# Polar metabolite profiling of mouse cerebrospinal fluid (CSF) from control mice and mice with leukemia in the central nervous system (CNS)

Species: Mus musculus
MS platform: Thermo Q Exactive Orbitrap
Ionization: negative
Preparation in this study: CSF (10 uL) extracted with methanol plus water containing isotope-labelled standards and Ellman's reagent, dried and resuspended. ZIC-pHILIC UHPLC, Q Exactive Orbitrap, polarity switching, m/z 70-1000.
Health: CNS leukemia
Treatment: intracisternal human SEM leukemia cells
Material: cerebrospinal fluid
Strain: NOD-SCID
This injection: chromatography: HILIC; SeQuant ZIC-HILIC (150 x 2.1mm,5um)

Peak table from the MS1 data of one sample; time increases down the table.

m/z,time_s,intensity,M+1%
279.045,123,5.8e5,-
472.979,123,5.1e5,-
344.027,123,4.9e5,-
233.076,124,4.6e5,-
167.038,125,1.1e6,-
463.065,125,4.1e5,-
682.016,126,2.9e6,30
389.128,126,7.1e5,24
185.987,126,3.1e6,-
208.044,126,2.4e6,-
517.023,126,1.4e6,23
242.176,127,3.0e6,16
272.063,127,6.2e5,-
255.045,127,4.6e5,-
283.192,127,4.0e5,-
197.996,128,2.3e6,11
185.028,128,2.1e6,-
129.019,128,2.0e6,-
275.136,128,1.3e6,-
96.970,128,1.2e6,-
209.009,128,9.1e5,-
137.978,128,7.0e5,-
154.981,128,6.5e5,-
244.029,128,6.5e5,-
139.994,128,5.6e5,-
289.932,128,5.2e5,-
224.039,128,5.2e5,-
269.031,128,5.0e5,-
185.118,128,4.6e5,-
211.025,128,4.0e5,-
517.990,129,1.9e6,31
393.982,129,6.5e5,20
312.055,129,6.4e5,-
321.986,129,4.1e5,-
299.041,130,3.2e6,21
304.113,130,3.1e6,18
481.998,130,1.4e6,18
697.216,130,1.0e6,36
285.126,130,9.6e5,18
246.039,130,9.1e5,-
171.103,130,9.1e5,-
561.971,130,7.3e5,31
435.034,130,6.8e5,21
180.030,130,6.3e5,-
449.049,130,6.0e5,-
513.994,130,5.3e5,24
315.143,130,4.8e5,-
228.161,130,4.8e5,-
277.581,130,4.8e5,-
195.030,130,4.5e5,-
521.995,130,4.4e5,12
646.988,131,3.0e6,27
300.182,131,5.3e5,-
428.112,131,5.0e5,11
172.098,131,2.6e6,-
394.119,131,2.6e6,14
197.009,131,1.7e6,-
237.125,131,1.1e6,13
577.028,131,9.1e5,24
421.018,131,6.1e5,25
123.902,131,5.8e5,-
207.041,131,4.7e5,-
115.077,133,3.1e6,5
135.061,133,1.3e6,-
170.979,133,6.5e5,-
105.961,134,4.6e5,-
135.098,136,4.4e5,-
498.097,136,4.1e5,19
151.051,137,4.7e6,8
136.054,137,1.6e6,-
208.025,137,1.0e6,-
134.049,137,5.3e5,-
336.978,137,5.1e5,-
334.051,137,4.5e5,-
391.082,139,6.3e5,-
207.012,139,8.3e5,-
491.106,139,5.9e5,30
135.014,139,5.6e5,-
497.093,141,1.5e6,-
135.051,141,1.3e6,-
477.117,141,5.8e5,-
757.138,141,4.8e5,-
155.986,144,4.4e6,7
199.976,144,1.6e6,-
120.067,144,1.4e6,-
236.049,144,8.9e5,-
121.077,144,6.5e5,-
285.026,144,4.7e5,16
222.027,144,4.6e5,-
238.055,146,3.3e6,13
117.019,146,1.8e6,-
135.051,146,1.5e6,-
259.034,146,1.2e6,13
126.996,146,9.6e5,-
152.036,146,6.4e5,-
178.984,146,6.1e5,-
238.064,146,5.9e5,-
150.043,146,5.5e5,-
125.988,146,5.0e5,-
229.023,146,5.0e5,-
153.031,146,4.8e5,-
201.973,146,4.6e5,-
168.013,146,4.5e5,-
235.025,146,4.1e5,-
197.049,146,4.0e5,-
166.070,147,2.4e6,-
298.943,147,1.3e6,-
148.060,147,7.2e5,-
117.046,147,5.9e5,-
257.030,147,4.6e5,-
213.964,147,4.4e5,-
196.025,147,4.0e5,-
193.025,149,1.5e6,-
174.077,149,6.8e5,-
112.986,149,5.9e5,-
93.046,149,5.6e5,-
94.030,149,4.4e5,-
197.013,149,4.2e5,-
463.048,149,4.2e5,-
111.056,149,4.0e5,-
136.054,150,1.9e6,-
137.036,150,1.3e6,-
253.047,150,1.2e6,-
140.035,150,7.6e5,-
199.007,150,7.5e5,-
172.052,150,5.7e5,-
135.015,150,5.2e5,-
395.047,150,4.4e5,7
370.051,151,5.6e5,22
122.025,152,1.3e6,-
393.050,152,1.2e6,-
119.062,152,1.0e6,-
178.984,152,9.7e5,-
163.051,152,9.4e5,-
134.049,152,8.1e5,-
106.017,152,8.0e5,-
112.040,152,7.2e5,-
287.041,152,5.0e5,23
369.047,154,3.8e6,-
133.041,154,2.8e6,-
317.052,154,1.9e6,18
167.046,154,1.9e6,11
122.044,154,1.3e6,-
105.046,154,1.2e6,-
123.010,154,7.4e5,-
139.051,154,7.3e5,-
483.023,154,7.1e5,27
135.064,154,6.8e5,-
108.046,154,6.5e5,-
95.025,154,5.0e5,-
118.030,154,5.0e5,-
237.042,154,4.0e5,-
129.019,155,3.1e6,-
137.024,155,5.0e5,-
135.052,157,1.0e6,-
172.025,157,6.2e5,-
148.988,157,4.7e5,-
515.982,158,1.7e6,-
91.022,158,2.7e6,-
171.012,158,1.5e6,-
178.984,158,1.0e6,-
329.052,158,8.6e5,-
545.974,158,4.5e5,-
98.967,158,4.0e5,-
83.014,160,4.3e6,-
381.982,160,1.4e6,-
85.030,160,9.3e5,-
516.985,160,4.3e5,-
120.067,161,1.6e6,-
225.041,161,1.4e6,11
279.015,161,7.2e5,15
148.988,161,6.1e5,-
353.052,163,2.1e6,18
115.040,163,1.6e6,-
181.062,163,6.4e5,-
179.000,165,1.0e6,-
477.008,165,8.6e5,-
355.031,165,7.4e5,17
135.062,165,5.7e5,-
161.989,166,4.1e6,-
89.024,166,2.0e6,-
131.071,166,1.8e6,-
147.057,166,1.5e6,-
646.988,166,1.4e6,31
179.992,166,1.1e6,-
139.007,166,7.4e5,-
192.067,166,6.2e5,-
149.000,168,6.7e5,-
240.052,168,5.6e5,-
228.051,168,4.4e5,-
133.051,168,4.1e5,-
129.019,169,3.5e6,-
154.998,169,2.0e6,-
197.009,169,1.9e6,-
261.937,169,1.1e6,-
120.009,169,1.1e6,-
123.010,169,1.0e6,-
148.987,169,6.4e5,-
284.024,169,6.3e5,-
223.980,169,5.3e5,-
